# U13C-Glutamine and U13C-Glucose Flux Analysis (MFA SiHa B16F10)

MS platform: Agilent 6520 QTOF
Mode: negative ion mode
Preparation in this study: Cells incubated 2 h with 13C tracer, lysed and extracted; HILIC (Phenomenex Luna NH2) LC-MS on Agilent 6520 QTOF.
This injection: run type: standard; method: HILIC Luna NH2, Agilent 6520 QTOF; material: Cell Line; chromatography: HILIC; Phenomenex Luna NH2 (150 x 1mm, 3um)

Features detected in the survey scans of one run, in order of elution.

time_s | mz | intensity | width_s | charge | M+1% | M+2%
1415 | 598.823 | 1.1e3 | 49 | - | - | -
1415 | 664.780 | 9.2e2 | 92 | - | - | -
1415 | 265.004 | 8.5e2 | 48 | - | - | -
1416 | 312.985 | 1.3e3 | 32 | - | - | -
1416 | 314.878 | 1.1e3 | 4 | - | - | -
1416 | 285.094 | 9.8e2 | 24 | - | - | -
1416 | 522.841 | 9.8e2 | 35 | - | - | -
1417 | 582.814 | 1.0e3 | 85 | - | - | -
1419 | 195.032 | 1.2e3 | 68 | - | - | -
1419 | 285.045 | 1.1e3 | 8 | - | - | -
1420 | 597.822 | 1.6e3 | 59 | - | - | -
1420 | 672.751 | 9.8e2 | 7 | - | - | -
1421 | 742.757 | 1.3e3 | 282 | - | - | -
1421 | 727.794 | 7.0e2 | 35 | - | - | -
1422 | 254.955 | 1.3e3 | 14 | - | - | -
1422 | 295.889 | 9.9e2 | 94 | - | - | -
1422 | 330.906 | 7.7e2 | 10 | - | - | -
1423 | 134.973 | 1.3e3 | 149 | - | - | -
1423 | 314.885 | 1.3e3 | 6 | - | - | -
1423 | 286.915 | 1.1e3 | 8 | - | - | -
1424 | 286.912 | 1.0e3 | 58 | - | - | -
1424 | 741.753 | 7.8e2 | 16 | - | - | -
1425 | 340.891 | 9.8e2 | 7 | - | - | -
1426 | 837.746 | 1.1e3 | 131 | - | - | -
1426 | 270.886 | 9.5e2 | 21 | - | - | -
1426 | 374.847 | 7.7e2 | 10 | - | - | -
1426 | 820.742 | 7.1e2 | 8 | - | - | -
1427 | 701.799 | 1.6e3 | 304 | - | - | -
1427 | 253.022 | 1.5e3 | 30 | - | - | -
1427 | 863.743 | 1.1e3 | 159 | - | - | -
1427 | 443.870 | 9.5e2 | 44 | - | - | -
1427 | 614.790 | 8.9e2 | 30 | - | - | -
1427 | 196.993 | 7.3e2 | 16 | - | - | -
1428 | 516.826 | 1.4e3 | 11 | - | - | -
1428 | 865.734 | 9.6e2 | 12 | - | - | -
1428 | 277.120 | 7.4e2 | 21 | - | - | -
1429 | 562.836 | 1.2e3 | 20 | - | - | -
1429 | 208.935 | 1.1e3 | 53 | - | - | -
1429 | 400.865 | 1.1e3 | 7 | - | - | -
1430 | 708.777 | 1.1e3 | 153 | 1 | 51 | -
1430 | 176.977 | 1.1e3 | 16 | - | - | -
1430 | 210.926 | 9.7e2 | 7 | - | - | -
1430 | 285.096 | 9.4e2 | 35 | - | - | -
1430 | 382.902 | 8.7e2 | 81 | - | - | -
1430 | 157.945 | 8.6e2 | 17 | - | - | -
1430 | 423.275 | 7.6e2 | 23 | - | - | -
1430 | 881.747 | 7.6e2 | 97 | - | - | -
1431 | 1001.919 | 1.6e3 | 108 | - | - | -
1431 | 120.038 | 9.3e2 | 26 | - | - | -
1431 | 198.956 | 8.7e2 | 11 | - | - | -
1432 | 275.109 | 1.2e3 | 24 | - | - | -
1432 | 543.849 | 1.1e3 | 134 | - | - | -
1432 | 192.911 | 1.1e3 | 16 | - | - | -
1432 | 434.974 | 9.4e2 | 15 | - | - | -
1432 | 432.266 | 8.3e2 | 21 | - | - | -
1432 | 146.029 | 8.2e2 | 15 | - | - | -
1432 | 718.759 | 7.5e2 | 54 | - | - | -
1433 | 428.839 | 1.1e3 | 128 | - | - | -
1435 | 433.295 | 1.4e3 | 106 | - | - | -
1435 | 276.880 | 1.3e3 | 48 | - | - | -
1435 | 804.774 | 1.1e3 | 12 | - | - | -
1435 | 340.898 | 1.0e3 | 11 | - | - | -
1435 | 175.956 | 8.5e2 | 30 | - | - | -
1436 | 159.894 | 7.3e2 | 38 | - | - | -
1437 | 276.929 | 1.4e3 | 46 | - | - | -
1437 | 478.844 | 1.3e3 | 10 | - | - | -
1437 | 561.820 | 1.2e3 | 24 | - | - | -
1437 | 812.753 | 9.2e2 | 13 | - | - | -
1437 | 376.859 | 9.0e2 | 28 | - | - | -
1437 | 459.306 | 7.9e2 | 40 | - | - | -
1437 | 555.818 | 7.7e2 | 32 | - | - | -
1437 | 605.815 | 7.3e2 | 30 | - | - | -
1438 | 663.787 | 7.9e2 | 5 | - | - | -
1439 | 210.922 | 1.0e3 | 6 | - | - | -
1439 | 576.827 | 9.7e2 | 10 | - | - | -
1440 | 522.841 | 1.0e3 | 47 | - | - | -
1440 | 192.906 | 9.1e2 | 5 | - | - | -
1440 | 777.763 | 7.7e2 | 6 | - | - | -
1441 | 521.847 | 1.5e3 | 251 | - | - | -
1443 | 838.744 | 1.5e3 | 178 | - | - | -
1443 | 743.769 | 7.3e2 | 7 | - | - | -
1444 | 544.846 | 1.6e3 | 121 | - | - | -
1444 | 320.886 | 1.1e3 | 67 | - | - | -
1445 | 176.926 | 1.6e3 | 13 | - | - | -
1445 | 177.040 | 1.4e3 | 14 | - | - | -
1445 | 743.756 | 8.2e2 | 58 | - | - | -
1445 | 727.786 | 7.6e2 | 31 | - | - | -
1445 | 620.811 | 7.4e2 | 28 | - | - | -
1445 | 733.765 | 7.3e2 | 6 | - | - | -
1447 | 716.761 | 1.5e3 | 53 | 1 | 56 | -
1447 | 275.882 | 1.4e3 | 38 | - | - | -
1447 | 562.832 | 9.9e2 | 6 | - | - | -
1447 | 198.952 | 9.4e2 | 13 | - | - | -
1448 | 516.822 | 1.4e3 | 12 | - | - | -
1448 | 672.755 | 1.1e3 | 51 | - | - | -
1448 | 865.740 | 1.1e3 | 72 | - | - | -
1449 | 285.099 | 9.9e2 | 22 | - | - | -
1450 | 431.839 | 1.4e3 | 6 | - | - | -
1450 | 168.963 | 1.1e3 | 55 | - | - | -
1451 | 192.911 | 1.2e3 | 11 | - | - | -
1451 | 255.232 | 7.8e2 | 8 | - | - | -
1452 | 233.048 | 1.1e3 | 16 | - | - | -
1452 | 381.909 | 9.1e2 | 9 | - | - | -
1453 | 400.861 | 1.4e3 | 65 | - | - | -
1453 | 312.988 | 1.4e3 | 12 | - | - | -
1453 | 641.782 | 1.0e3 | 200 | - | - | -
1453 | 941.721 | 7.2e2 | 49 | - | - | -
1454 | 444.954 | 9.6e2 | 50 | - | - | -
1455 | 516.799 | 1.6e3 | 8 | - | - | -
1455 | 198.957 | 1.2e3 | 13 | - | - | -
1455 | 787.759 | 9.6e2 | 97 | - | - | -
1456 | 597.822 | 1.4e3 | 29 | - | - | -
1456 | 417.873 | 9.7e2 | 75 | - | - | -
1456 | 376.855 | 9.0e2 | 8 | - | - | -
1456 | 611.789 | 8.2e2 | 108 | - | - | -
1457 | 837.746 | 1.2e3 | 49 | - | - | -
1458 | 374.853 | 8.4e2 | 26 | - | - | -
1459 | 340.895 | 1.2e3 | 62 | - | - | -
1459 | 484.885 | 8.0e2 | 10 | - | - | -
1460 | 168.966 | 1.2e3 | 23 | - | - | -
1460 | 198.953 | 1.0e3 | 15 | - | - | -
1460 | 193.058 | 8.3e2 | 14 | - | - | -
1460 | 717.764 | 7.2e2 | 9 | - | - | -
1461 | 447.272 | 7.6e2 | 29 | - | - | -
1462 | 254.959 | 1.0e3 | 12 | - | - | -
1462 | 582.810 | 9.8e2 | 17 | - | - | -
1463 | 276.882 | 1.4e3 | 30 | - | - | -
1463 | 516.828 | 1.2e3 | 6 | - | - | -
1463 | 192.909 | 1.1e3 | 35 | - | - | -
1463 | 254.953 | 9.5e2 | 14 | - | - | -
1463 | 840.743 | 8.3e2 | 118 | - | - | -
1463 | 196.994 | 7.5e2 | 28 | - | - | -
1463 | 146.030 | 7.2e2 | 33 | - | - | -
1464 | 803.770 | 8.5e2 | 67 | - | - | -
1465 | 193.053 | 1.0e3 | 21 | - | - | -
1465 | 733.769 | 1.0e3 | 38 | - | - | -
1465 | 654.759 | 8.4e2 | 11 | - | - | -
1465 | 361.901 | 7.1e2 | 12 | - | - | -
1466 | 598.817 | 9.6e2 | 11 | - | - | -
1467 | 551.817 | 1.5e3 | 172 | - | - | -
1467 | 623.826 | 1.2e3 | 22 | - | - | -
1467 | 839.743 | 1.1e3 | 38 | - | - | -
1467 | 498.857 | 8.7e2 | 7 | - | - | -
1467 | 461.286 | 7.2e2 | 7 | - | - | -
1467 | 374.859 | 7.1e2 | 14 | - | - | -
1468 | 702.795 | 1.4e3 | 33 | 1 | 37 | -
1468 | 304.171 | 7.8e2 | 24 | - | - | -
1469 | 152.932 | 8.7e2 | 17 | - | - | -
1469 | 176.977 | 8.4e2 | 6 | - | - | -
1469 | 261.130 | 7.4e2 | 28 | - | - | -
1469 | 916.724 | 7.3e2 | 111 | - | - | -
1470 | 318.147 | 7.1e2 | 14 | - | - | -
1471 | 459.309 | 7.1e2 | 23 | - | - | -
1474 | 492.803 | 1.1e3 | 90 | - | - | -
1474 | 672.757 | 1.0e3 | 12 | - | - | -
1474 | 196.997 | 8.6e2 | 5 | - | - | -
1474 | 210.920 | 8.5e2 | 20 | - | - | -
1474 | 382.903 | 7.2e2 | 23 | - | - | -
1475 | 275.107 | 1.4e3 | 29 | - | - | -
1475 | 491.802 | 1.1e3 | 73 | - | - | -
1475 | 702.801 | 1.0e3 | 13 | - | - | -
1475 | 332.883 | 1.0e3 | 79 | - | - | -
1476 | 690.765 | 1.2e3 | 85 | - | - | -
1476 | 416.273 | 7.8e2 | 6 | - | - | -
1477 | 400.862 | 1.3e3 | 22 | - | - | -
1477 | 362.896 | 9.7e2 | 93 | - | - | -
1477 | 778.768 | 8.6e2 | 9 | - | - | -
1477 | 270.884 | 8.6e2 | 45 | - | - | -
1477 | 265.005 | 8.5e2 | 24 | - | - | -
1477 | 777.782 | 7.3e2 | 10 | - | - | -
1478 | 286.914 | 1.0e3 | 78 | - | - | -
1478 | 361.189 | 8.0e2 | 15 | - | - | -
1479 | 550.769 | 1.3e3 | 144 | - | - | -
1479 | 1041.040 | 1.0e3 | 20 | - | - | -
1479 | 195.029 | 9.7e2 | 11 | - | - | -
1480 | 562.830 | 1.1e3 | 20 | - | - | -
1480 | 943.711 | 8.9e2 | 5 | - | - | -
1480 | 376.860 | 8.4e2 | 26 | - | - | -
1480 | 193.055 | 7.1e2 | 11 | - | - | -
1481 | 432.833 | 1.4e3 | 166 | - | - | -
1482 | 254.956 | 9.5e2 | 12 | - | - | -
1482 | 296.881 | 7.6e2 | 14 | - | - | -
1482 | 288.910 | 7.5e2 | 16 | - | - | -
1483 | 285.046 | 1.5e3 | 7 | - | - | -
1483 | 698.760 | 1.1e3 | 40 | - | - | -
1483 | 422.862 | 1.0e3 | 92 | - | - | -
1484 | 672.750 | 9.9e2 | 10 | - | - | -
1484 | 198.954 | 9.1e2 | 50 | - | - | -
1484 | 498.856 | 8.1e2 | 16 | - | - | -
1485 | 195.034 | 1.3e3 | 36 | - | - | -
1485 | 233.043 | 1.3e3 | 21 | - | - | -
1485 | 276.927 | 9.1e2 | 17 | - | - | -
1485 | 598.815 | 8.6e2 | 9 | 1 | 56 | -
1485 | 146.028 | 7.7e2 | 14 | - | - | -
1485 | 673.778 | 7.6e2 | 12 | - | - | -
1485 | 392.854 | 7.5e2 | 32 | - | - | -
1485 | 743.760 | 7.4e2 | 63 | - | - | -
1486 | 438.889 | 9.5e2 | 40 | - | - | -
1486 | 654.748 | 8.6e2 | 12 | - | - | -
1486 | 582.815 | 8.3e2 | 34 | - | - | -
1486 | 717.756 | 7.8e2 | 8 | - | - | -
1486 | 152.932 | 7.3e2 | 34 | - | - | -
1487 | 516.801 | 1.5e3 | 12 | - | - | -
1487 | 176.973 | 1.1e3 | 13 | - | - | -
1487 | 192.911 | 1.1e3 | 12 | - | - | -
1487 | 320.887 | 1.0e3 | 33 | - | - | -
1487 | 428.836 | 8.5e2 | 19 | - | - | -
1488 | 264.008 | 1.6e3 | 43 | - | - | -
1488 | 208.071 | 1.3e3 | 73 | - | - | -
1488 | 561.810 | 1.2e3 | 17 | - | - | -
1488 | 839.745 | 1.0e3 | 46 | - | - | -
1488 | 374.856 | 7.9e2 | 9 | - | - | -
1488 | 261.127 | 7.1e2 | 17 | - | - | -
1489 | 177.040 | 1.1e3 | 33 | - | - | -
1489 | 208.934 | 8.5e2 | 5 | - | - | -
1489 | 715.768 | 8.5e2 | 31 | - | - | -
1489 | 654.759 | 8.1e2 | 15 | - | - | -
1489 | 120.039 | 7.3e2 | 17 | - | - | -
1489 | 355.854 | 7.1e2 | 10 | - | - | -
1490 | 614.784 | 1.1e3 | 62 | - | - | -
1490 | 332.889 | 9.9e2 | 16 | - | - | -
1491 | 576.822 | 1.3e3 | 103 | - | - | -
1491 | 150.938 | 1.2e3 | 22 | - | - | -
1491 | 330.999 | 7.8e2 | 60 | - | - | -
1492 | 210.920 | 9.9e2 | 9 | - | - | -
1492 | 432.262 | 7.3e2 | 63 | - | - | -
1493 | 233.048 | 1.4e3 | 7 | - | - | -
1493 | 664.783 | 9.6e2 | 78 | 1 | 48 | -
1494 | 434.972 | 1.1e3 | 48 | 1 | 45 | -
1494 | 865.739 | 9.3e2 | 36 | - | - | -
1494 | 555.819 | 8.1e2 | 10 | - | - | -
1495 | 559.809 | 1.3e3 | 88 | - | - | -
1495 | 698.766 | 1.2e3 | 34 | - | - | -
1495 | 778.775 | 1.0e3 | 127 | - | - | -
1495 | 538.806 | 9.7e2 | 75 | - | - | -
1496 | 317.892 | 1.4e3 | 135 | - | - | -
1496 | 374.850 | 1.0e3 | 4 | - | - | -
1496 | 492.810 | 9.3e2 | 5 | - | - | -
1496 | 432.268 | 7.1e2 | 19 | - | - | -
1497 | 141.017 | 8.0e2 | 6 | - | - | -
1498 | 654.768 | 7.3e2 | 6 | - | - | -
1499 | 276.931 | 1.3e3 | 21 | - | - | -
1499 | 233.043 | 1.3e3 | 13 | - | - | -
1499 | 254.957 | 1.1e3 | 51 | - | - | -
1499 | 285.098 | 1.0e3 | 20 | - | - | -
1499 | 631.794 | 8.6e2 | 41 | - | - | -
1500 | 312.984 | 1.4e3 | 22 | - | - | -
1500 | 733.774 | 1.2e3 | 13 | - | - | -
1500 | 293.043 | 8.3e2 | 31 | - | - | -
1501 | 196.995 | 1.2e3 | 24 | - | - | -
1501 | 261.131 | 7.2e2 | 9 | - | - | -
1501 | 484.882 | 7.1e2 | 9 | - | - | -
1502 | 273.885 | 1.5e3 | 48 | - | - | -
1502 | 864.738 | 1.3e3 | 115 | - | - | -
1502 | 193.052 | 8.8e2 | 14 | - | - | -
1502 | 362.898 | 8.7e2 | 8 | - | - | -
1502 | 382.901 | 7.5e2 | 32 | - | - | -
1503 | 597.818 | 1.4e3 | 56 | - | - | -
1503 | 494.939 | 7.4e2 | 25 | - | - | -
1504 | 555.813 | 9.4e2 | 20 | - | - | -
1505 | 192.909 | 1.1e3 | 29 | - | - | -
1505 | 598.822 | 1.1e3 | 63 | - | - | -
1505 | 717.761 | 8.5e2 | 59 | - | - | -
1505 | 210.922 | 8.5e2 | 6 | - | - | -
1506 | 561.816 | 1.2e3 | 36 | - | - | -
1506 | 192.070 | 1.1e3 | 56 | - | - | -
1506 | 422.863 | 1.0e3 | 37 | - | - | -
1506 | 837.746 | 1.0e3 | 117 | - | - | -
1506 | 562.828 | 9.7e2 | 15 | - | - | -
1506 | 235.922 | 8.0e2 | 18 | - | - | -
1506 | 438.882 | 7.9e2 | 16 | - | - | -
1506 | 673.780 | 7.6e2 | 17 | - | - | -
1507 | 286.911 | 9.0e2 | 13 | - | - | -
1507 | 443.871 | 8.4e2 | 97 | - | - | -
1507 | 702.797 | 8.1e2 | 33 | - | - | -
1507 | 814.746 | 7.7e2 | 70 | - | - | -
1508 | 787.760 | 7.8e2 | 46 | - | - | -
1508 | 318.149 | 7.7e2 | 68 | - | - | -
1509 | 459.830 | 1.5e3 | 144 | - | - | -
1509 | 314.888 | 1.2e3 | 8 | - | - | -
1509 | 983.007 | 1.0e3 | 28 | - | - | -
1509 | 350.910 | 9.9e2 | 15 | - | - | -
1509 | 146.028 | 9.2e2 | 20 | - | - | -
1509 | 373.865 | 8.0e2 | 65 | - | - | -
1509 | 362.900 | 7.4e2 | 16 | - | - | -
1510 | 516.818 | 1.6e3 | 23 | - | - | -
1510 | 735.769 | 1.4e3 | 324 | - | - | -
1510 | 866.738 | 8.4e2 | 139 | - | - | -
1510 | 376.858 | 7.7e2 | 21 | - | - | -
1510 | 522.845 | 7.1e2 | 15 | - | - | -
1511 | 544.846 | 1.2e3 | 79 | - | - | -
1511 | 263.096 | 7.7e2 | 8 | - | - | -
1511 | 212.938 | 7.4e2 | 13 | - | - | -
1511 | 538.943 | 7.1e2 | 26 | - | - | -
1512 | 708.777 | 1.2e3 | 91 | - | - | -
1512 | 813.749 | 7.4e2 | 38 | - | - | -
1512 | 741.766 | 7.2e2 | 22 | - | - | -
1513 | 428.840 | 9.2e2 | 28 | - | - | -
1514 | 176.979 | 9.4e2 | 11 | - | - | -
1514 | 208.069 | 9.1e2 | 14 | - | - | -
1515 | 276.881 | 1.4e3 | 73 | - | - | -
1515 | 340.899 | 1.1e3 | 8 | - | - | -
1515 | 270.886 | 1.0e3 | 10 | - | - | -
1515 | 255.234 | 8.8e2 | 57 | - | - | -
1515 | 193.060 | 8.8e2 | 20 | - | - | -
1515 | 146.030 | 7.8e2 | 12 | - | - | -
1516 | 312.987 | 1.3e3 | 21 | - | - | -
1516 | 276.928 | 1.2e3 | 38 | - | - | -
1517 | 304.171 | 7.1e2 | 32 | - | - | -
1518 | 561.822 | 1.0e3 | 10 | - | - | -
1518 | 416.270 | 9.7e2 | 79 | - | - | -
1518 | 285.103 | 9.3e2 | 7 | - | - | -
1518 | 654.757 | 8.8e2 | 25 | - | - | -
1518 | 785.764 | 7.5e2 | 113 | - | - | -
1518 | 628.746 | 7.3e2 | 30 | - | - | -
1518 | 120.040 | 7.2e2 | 6 | - | - | -
1519 | 550.768 | 1.5e3 | 46 | - | - | -
1519 | 350.915 | 1.1e3 | 8 | - | - | -
1519 | 177.040 | 1.1e3 | 9 | - | - | -
1519 | 659.790 | 9.2e2 | 179 | - | - | -
1519 | 374.862 | 8.1e2 | 8 | - | - | -
1519 | 432.262 | 7.4e2 | 59 | - | - | -
1520 | 582.812 | 9.5e2 | 48 | - | - | -
1520 | 543.847 | 9.4e2 | 58 | - | - | -
1520 | 698.765 | 9.1e2 | 23 | - | - | -
1520 | 438.892 | 7.2e2 | 8 | - | - | -
1521 | 514.947 | 1.1e3 | 121 | - | - | -
1521 | 345.010 | 9.4e2 | 5 | - | - | -
1521 | 603.816 | 8.9e2 | 20 | - | - | -
1522 | 314.883 | 1.3e3 | 13 | - | - | -
1522 | 674.786 | 1.0e3 | 33 | - | - | -
1522 | 422.859 | 8.8e2 | 5 | - | - | -
1522 | 285.096 | 7.9e2 | 5 | - | - | -
1522 | 392.858 | 7.5e2 | 16 | - | - | -
1523 | 376.854 | 7.7e2 | 16 | - | - | -
1523 | 235.922 | 7.5e2 | 24 | - | - | -
1523 | 709.777 | 7.0e2 | 76 | - | - | -
1524 | 350.864 | 1.7e3 | 18 | 1 | 27 | -
1524 | 630.795 | 1.4e3 | 22 | - | - | -
1524 | 562.829 | 1.0e3 | 5 | - | - | -
1526 | 492.805 | 1.2e3 | 37 | - | - | -
1526 | 312.983 | 1.1e3 | 10 | - | - | -
1526 | 331.002 | 8.3e2 | 13 | - | - | -
1526 | 803.771 | 7.8e2 | 44 | - | - | -
1527 | 449.290 | 1.1e3 | 31 | - | - | -
1528 | 433.293 | 1.0e3 | 17 | - | - | -
1529 | 340.893 | 1.3e3 | 34 | - | - | -
1529 | 736.768 | 1.0e3 | 236 | - | - | -
1529 | 261.126 | 7.5e2 | 9 | - | - | -
1530 | 350.907 | 1.2e3 | 6 | - | - | -
1530 | 624.821 | 9.5e2 | 41 | - | - | -
1530 | 120.039 | 7.5e2 | 12 | - | - | -
1530 | 498.852 | 7.2e2 | 9 | - | - | -
1531 | 285.097 | 9.5e2 | 11 | - | - | -
1531 | 611.789 | 8.8e2 | 76 | - | - | -
1531 | 150.939 | 8.6e2 | 31 | - | - | -
1531 | 293.047 | 7.3e2 | 9 | - | - | -
1533 | 839.745 | 1.0e3 | 80 | - | - | -
1533 | 265.004 | 9.4e2 | 73 | - | - | -
1534 | 195.034 | 1.1e3 | 17 | - | - | -
1534 | 498.859 | 7.3e2 | 9 | - | - | -
1534 | 382.902 | 7.2e2 | 12 | - | - | -
1535 | 358.881 | 1.6e3 | 79 | - | - | -
1535 | 777.771 | 8.5e2 | 122 | - | - | -
1536 | 762.765 | 1.4e3 | 89 | - | - | -
1536 | 177.040 | 1.1e3 | 19 | - | - | -
1536 | 332.889 | 8.0e2 | 8 | - | - | -
1537 | 786.757 | 1.3e3 | 120 | - | - | -
1537 | 684.789 | 1.3e3 | 72 | - | - | -
1537 | 778.771 | 9.2e2 | 12 | - | - | -
1537 | 373.866 | 8.4e2 | 84 | - | - | -
1538 | 379.909 | 1.4e3 | 16 | - | - | -
1538 | 192.912 | 1.1e3 | 11 | - | - | -
1538 | 422.862 | 7.6e2 | 49 | - | - | -
1539 | 559.810 | 1.1e3 | 84 | - | - | -
1539 | 195.031 | 1.1e3 | 11 | - | - | -
1540 | 295.893 | 9.7e2 | 16 | - | - | -
1540 | 865.743 | 8.2e2 | 20 | - | - | -
1541 | 196.993 | 8.4e2 | 19 | - | - | -
1541 | 376.861 | 7.2e2 | 15 | - | - | -
1542 | 623.821 | 1.4e3 | 82 | - | - | -
1542 | 416.263 | 7.7e2 | 8 | - | - | -
1545 | 356.995 | 1.5e3 | 144 | - | - | -
1545 | 717.756 | 8.2e2 | 27 | 1 | 66 | -
1545 | 556.808 | 7.5e2 | 16 | - | - | -
1545 | 803.767 | 7.3e2 | 62 | - | - | -
1546 | 434.970 | 9.7e2 | 19 | - | - | -
1546 | 422.867 | 8.3e2 | 13 | - | - | -
1546 | 198.953 | 8.1e2 | 22 | - | - | -
1547 | 317.890 | 1.5e3 | 21 | - | - | -
1547 | 314.878 | 1.2e3 | 7 | - | - | -
1547 | 340.896 | 1.1e3 | 24 | - | - | -
1547 | 576.823 | 9.4e2 | 20 | - | - | -
1548 | 516.817 | 1.5e3 | 13 | - | - | -
1548 | 176.979 | 1.1e3 | 16 | - | - | -
1548 | 654.767 | 7.2e2 | 10 | - | - | -
1548 | 628.742 | 7.1e2 | 9 | - | - | -
1549 | 276.932 | 1.4e3 | 15 | - | - | -
1549 | 168.964 | 1.3e3 | 109 | - | - | -
1549 | 698.762 | 1.0e3 | 40 | - | - | -
